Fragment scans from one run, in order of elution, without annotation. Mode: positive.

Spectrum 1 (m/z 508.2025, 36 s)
103.0519(64)|120.0812(999)|121.0853(100)|131.0524(46)|149.0596(97)|163.0617(56)|166.0862(734)|167.0900(101)|365.1037(98)|366.1075(56)

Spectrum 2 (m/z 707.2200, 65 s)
168.0649(150)|194.9541(101)|236.9912(103)|252.9750(99)|267.1165(98)|365.1066(999)|366.1074(256)|366.1400(330)|527.5465(104)|622.0277(121)

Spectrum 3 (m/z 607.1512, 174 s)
112.0902(45)|226.0242(45)|301.0730(999)|302.0762(230)|303.0757(58)|319.0780(43)|329.0676(220)|330.0672(52)

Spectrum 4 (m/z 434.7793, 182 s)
89.0637(259)|102.0914(347)|133.0847(999)|177.1191(340)|202.1081(272)|228.1208(278)|232.0659(215)|246.9568(222)|312.1436(259)|334.7267(222)

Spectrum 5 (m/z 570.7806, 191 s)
110.0706(649)|129.1008(370)|156.0767(999)|169.1721(165)|201.1057(194)|229.0987(191)|237.1344(168)|240.1332(276)|371.2273(349)|440.2458(220)

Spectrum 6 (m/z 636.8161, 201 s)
156.0099(132)|156.0772(296)|198.0232(153)|311.0799(478)|318.0669(138)|353.0909(851)|354.0950(137)|473.1339(999)|474.1364(280)|635.1835(177)

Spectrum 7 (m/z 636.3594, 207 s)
110.0712(974)|183.1487(999)|205.1179(376)|208.1067(773)|211.1406(420)|252.1094(719)|294.1812(385)|363.2060(566)|420.2277(577)|448.2313(684)

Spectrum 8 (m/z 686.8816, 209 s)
110.0715(413)|119.0813(965)|183.1496(743)|195.0776(696)|202.1190(445)|211.1460(999)|230.1141(990)|231.1162(474)|252.1084(671)|282.1808(566)

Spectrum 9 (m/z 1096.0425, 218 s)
131.1182(146)|183.1501(356)|191.1240(92)|211.1447(446)|228.1707(999)|327.2434(130)|328.2392(110)|402.9906(102)|958.7371(102)|1039.5304(96)

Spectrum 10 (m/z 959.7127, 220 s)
143.1217(61)|183.1482(249)|189.1230(97)|211.1449(241)|212.1480(65)|286.1752(999)|287.1792(174)|385.2434(72)|858.3983(68)|858.8984(55)

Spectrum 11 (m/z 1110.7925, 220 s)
183.1531(222)|184.1611(104)|189.1216(136)|211.1433(257)|284.1521(108)|286.1761(999)|287.1794(257)|578.0272(107)|1014.2607(115)|1044.4662(103)

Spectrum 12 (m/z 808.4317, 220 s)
169.1339(620)|183.1519(737)|197.1290(999)|205.1187(639)|230.1117(635)|280.1653(976)|427.7126(844)|448.2305(662)|476.2346(718)|691.3522(582)

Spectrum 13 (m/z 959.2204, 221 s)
143.1196(45)|183.1495(330)|189.1247(77)|211.1444(308)|286.1767(999)|287.1783(128)|385.2428(59)|858.4028(46)

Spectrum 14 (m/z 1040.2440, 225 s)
183.1518(178)|211.1467(239)|286.0297(103)|286.1742(999)|287.1820(192)|356.1523(102)|549.8525(100)|650.4204(114)|889.3500(106)|982.9914(100)

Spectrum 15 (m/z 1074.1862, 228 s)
183.1496(151)|189.1221(72)|211.1442(247)|244.0942(48)|286.1763(999)|287.1794(229)|385.2427(101)

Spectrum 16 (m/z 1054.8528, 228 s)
183.1497(337)|211.1427(179)|212.1469(152)|228.1712(999)|229.1748(223)|284.1971(82)|327.2385(171)|365.2202(95)|401.2343(110)|932.3805(86)

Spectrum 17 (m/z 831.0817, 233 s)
169.1393(74)|183.1499(468)|189.1246(99)|211.1454(348)|212.1471(76)|240.1316(84)|286.1755(999)|286.2190(122)|287.1796(317)|330.1055(72)

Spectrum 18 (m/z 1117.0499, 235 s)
183.1490(133)|189.1214(55)|211.1426(108)|284.1591(56)|286.1768(999)|287.1821(157)|850.3767(63)|906.9238(74)|974.9601(78)|1117.0653(86)

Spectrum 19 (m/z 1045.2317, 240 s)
197.1292(479)|211.1454(636)|243.1098(999)|280.1652(501)|298.1747(500)|372.1504(720)|426.2338(465)|485.2362(552)|711.4004(382)|862.4750(497)

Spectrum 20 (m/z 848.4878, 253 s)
231.1689(342)|429.2174(330)|486.2317(330)|520.7526(383)|556.7880(421)|570.2876(999)|570.7969(324)|571.2956(378)|676.8535(391)|813.3778(327)

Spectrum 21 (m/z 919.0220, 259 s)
110.0701(668)|169.1348(668)|172.1100(999)|183.1524(606)|200.1024(634)|205.1147(954)|296.1657(853)|313.1895(971)|426.2241(915)|503.2768(724)

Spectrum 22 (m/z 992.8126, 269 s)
136.0770(457)|169.1334(943)|197.1292(999)|205.1169(640)|211.1441(529)|365.2096(434)|448.2276(466)|572.3218(402)|608.3755(449)|729.3978(434)

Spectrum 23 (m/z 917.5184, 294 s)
86.0983(422)|110.0704(355)|183.1493(644)|211.1434(512)|226.1178(999)|323.1705(369)|354.1749(429)|358.1778(457)|360.1988(510)|511.2866(387)

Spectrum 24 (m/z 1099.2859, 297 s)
110.0740(358)|169.1331(428)|171.1484(328)|183.1504(564)|197.1321(316)|211.1443(438)|226.1180(999)|226.1534(330)|408.2596(348)|624.3680(343)

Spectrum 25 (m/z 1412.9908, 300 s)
183.1494(149)|198.1223(175)|226.1186(829)|323.1706(257)|341.1819(999)|342.1839(352)|436.2512(271)|511.2861(158)|905.4848(166)|1245.6582(289)

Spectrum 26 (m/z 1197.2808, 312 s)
110.0715(481)|183.1504(477)|211.1433(633)|226.1190(999)|268.1289(551)|286.1407(448)|371.2272(350)|399.2243(499)|436.2552(422)|598.3036(499)

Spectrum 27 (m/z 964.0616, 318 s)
115.0852(351)|120.0819(296)|136.0735(434)|169.1358(363)|183.1499(361)|198.1242(430)|211.1441(548)|226.1198(999)|268.1632(334)|624.3663(498)

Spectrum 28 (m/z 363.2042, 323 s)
167.0903(82)|172.8747(77)|183.0676(259)|184.0693(115)|200.9331(96)|201.0801(458)|219.0934(248)|237.1009(999)|238.1044(193)|255.1072(103)

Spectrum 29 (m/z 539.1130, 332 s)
184.0754(195)|302.9513(198)|326.8842(210)|329.0016(230)|406.1357(210)|450.0850(195)|457.0630(210)|480.0929(238)|481.1023(273)|539.1121(999)

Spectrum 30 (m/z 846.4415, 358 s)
119.0860(999)|120.0889(79)|135.0806(370)|136.0842(64)|147.0651(60)|281.1395(295)|282.1413(84)|415.2112(721)|416.2144(172)|437.1937(496)

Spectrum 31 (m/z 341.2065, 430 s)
97.9977(79)|107.0880(78)|116.9680(85)|160.9830(61)|176.9894(131)|257.1424(112)|275.1561(136)|276.1513(61)|293.1646(66)|341.2054(999)

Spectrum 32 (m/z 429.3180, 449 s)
89.0590(61)|90.9744(61)|147.1207(97)|282.0500(60)|311.2888(130)|316.1921(53)|343.2165(73)|371.1847(53)|412.3302(57)|429.3196(999)

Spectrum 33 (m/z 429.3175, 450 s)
119.0931(111)|121.0973(111)|246.0736(118)|249.1170(114)|260.9378(114)|311.2951(199)|317.3277(113)|343.2210(134)|369.3538(114)|429.3207(999)

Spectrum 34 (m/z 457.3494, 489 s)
95.0837(35)|158.0862(35)|172.1002(51)|261.0791(37)|261.1296(32)|274.1934(32)|308.2680(34)|318.1709(36)|408.4722(43)|457.3498(999)

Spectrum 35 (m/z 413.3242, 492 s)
108.0757(65)|145.1000(74)|161.1295(60)|213.2412(53)|229.0237(65)|230.2738(67)|263.0841(78)|285.9561(60)|316.8040(77)|413.3211(999)

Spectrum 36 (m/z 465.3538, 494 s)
107.9683(100)|108.0902(80)|158.0958(80)|164.9264(93)|165.0515(87)|171.1353(139)|172.0944(145)|239.1562(81)|353.2249(153)|465.3545(999)

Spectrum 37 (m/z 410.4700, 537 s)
97.0653(139)|143.0172(103)|200.9730(115)|214.2523(111)|215.2518(118)|242.2850(118)|343.2199(148)|373.8642(103)|407.2120(106)|410.4713(999)

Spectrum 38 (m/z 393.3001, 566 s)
109.1018(122)|149.0244(999)|150.1072(149)|172.1059(128)|184.8919(273)|197.0818(133)|223.1253(126)|281.1912(138)|391.2851(122)|393.2974(252)

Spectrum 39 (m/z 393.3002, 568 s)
86.0595(81)|87.9940(78)|111.1253(90)|121.0323(105)|149.0255(999)|150.0319(85)|184.8914(102)|189.1380(85)|281.1916(82)|393.2963(73)

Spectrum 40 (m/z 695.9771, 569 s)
87.0457(728)|117.0932(643)|157.1231(485)|184.8877(491)|200.1227(700)|261.1674(999)|341.2004(898)|365.1146(587)|675.4462(909)|675.9606(649)

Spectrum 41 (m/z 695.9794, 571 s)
87.0465(999)|95.0925(303)|145.0847(511)|203.1299(680)|244.8647(322)|352.7993(346)|418.2553(421)|533.3303(523)|649.4258(342)|675.4493(464)

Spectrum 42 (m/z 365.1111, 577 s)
95.0891(115)|123.1245(114)|141.0979(98)|145.1022(86)|184.8952(129)|188.0938(104)|191.1156(88)|249.1868(91)|305.0876(130)|365.1118(999)

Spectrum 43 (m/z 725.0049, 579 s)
87.0461(999)|200.1237(361)|203.1325(659)|233.1767(451)|234.1820(349)|359.2068(357)|399.2393(497)|533.3194(344)|649.4263(519)|704.4763(680)

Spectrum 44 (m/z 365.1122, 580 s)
90.9826(103)|123.0852(92)|139.1148(91)|200.0984(99)|232.1036(112)|240.2354(92)|273.1956(112)|307.3183(95)|347.1041(245)|365.1122(999)

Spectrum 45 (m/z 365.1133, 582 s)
108.1069(82)|111.1246(105)|158.0866(86)|158.9662(144)|175.1100(87)|182.8976(86)|184.8910(250)|213.0131(123)|223.1196(102)|365.1116(999)

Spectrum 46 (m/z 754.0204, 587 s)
87.0463(999)|157.1268(252)|200.1233(308)|203.1302(381)|261.1795(351)|301.9594(225)|417.2473(202)|510.3776(189)|546.3693(192)|733.4940(363)

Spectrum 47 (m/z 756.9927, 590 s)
87.0446(145)|203.1304(122)|365.1017(123)|417.2468(93)|475.2906(92)|533.3306(120)|591.3962(89)|733.4843(92)|733.9784(109)|756.9943(999)

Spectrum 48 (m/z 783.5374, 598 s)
87.0452(817)|115.0775(398)|145.0865(661)|175.1306(364)|200.1219(381)|203.1288(999)|226.9536(520)|341.1917(598)|399.2370(469)|475.2872(402)

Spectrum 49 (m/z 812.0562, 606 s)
87.0434(999)|117.0900(395)|158.9635(219)|200.1252(309)|207.9939(256)|221.1331(198)|233.1789(277)|341.1898(247)|359.2038(198)|417.2421(205)

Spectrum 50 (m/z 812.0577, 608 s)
87.0447(999)|117.0909(228)|200.1222(218)|203.1278(555)|229.1348(182)|261.1693(252)|371.2472(187)|417.2416(187)|533.3326(202)|705.4268(264)

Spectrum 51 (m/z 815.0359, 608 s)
87.0441(126)|145.0885(98)|200.1157(134)|261.1692(93)|261.1916(136)|417.2405(144)|591.3719(110)|649.4137(114)|707.4551(128)|815.0328(999)

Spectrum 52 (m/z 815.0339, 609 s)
87.0428(166)|115.0752(128)|117.0939(121)|145.0864(115)|200.1216(197)|261.1647(178)|359.1999(140)|417.2389(174)|791.5500(167)|815.0344(999)

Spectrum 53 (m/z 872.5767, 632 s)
87.0453(359)|203.1283(156)|226.9489(233)|243.9388(232)|475.2923(200)|487.3094(156)|533.3292(220)|765.4955(153)|870.1000(171)|872.5741(999)

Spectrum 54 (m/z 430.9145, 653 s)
90.9779(284)|118.9719(140)|119.0856(278)|158.9669(213)|177.0151(174)|226.9528(527)|297.2425(146)|311.2876(149)|365.1065(999)|429.3127(349)

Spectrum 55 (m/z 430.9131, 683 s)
90.9772(516)|135.0811(103)|158.9641(561)|226.9507(239)|295.0117(120)|347.1082(108)|348.0995(130)|365.1025(999)|366.1047(149)|429.2654(139)

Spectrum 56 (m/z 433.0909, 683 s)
90.9774(195)|158.9645(489)|161.0203(163)|163.0005(219)|164.0046(100)|177.0145(103)|226.9489(266)|365.1052(999)|366.1115(254)|431.3263(132)

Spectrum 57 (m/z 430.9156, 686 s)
90.9764(582)|112.0843(148)|123.0809(131)|158.9646(483)|161.0238(226)|226.9533(399)|227.9904(123)|365.1060(999)|428.3138(163)|429.2863(163)

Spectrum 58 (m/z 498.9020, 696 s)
90.9778(292)|135.0051(191)|158.9644(999)|161.0194(171)|218.1520(166)|226.9540(278)|321.1572(164)|365.1087(835)|366.1101(269)|379.1878(164)

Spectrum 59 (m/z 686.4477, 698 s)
107.9656(431)|226.9527(355)|245.1518(298)|276.9260(338)|343.2251(395)|423.8165(294)|481.8089(495)|663.7104(294)|671.0435(310)|686.4438(999)

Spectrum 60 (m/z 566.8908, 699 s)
90.9764(226)|111.0805(191)|158.9654(648)|226.9518(999)|233.1244(178)|267.0513(231)|298.1136(173)|310.3078(208)|365.1089(271)|564.6130(208)

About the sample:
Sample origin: Homo sapiens
MS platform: maXis
Study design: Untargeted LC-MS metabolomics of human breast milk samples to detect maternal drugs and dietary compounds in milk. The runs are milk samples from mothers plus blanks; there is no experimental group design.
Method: RPLC positive mode, maXis impact HD
Material: breast milk
Dataset: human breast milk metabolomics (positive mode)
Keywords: breast milk, prenatal, drugs
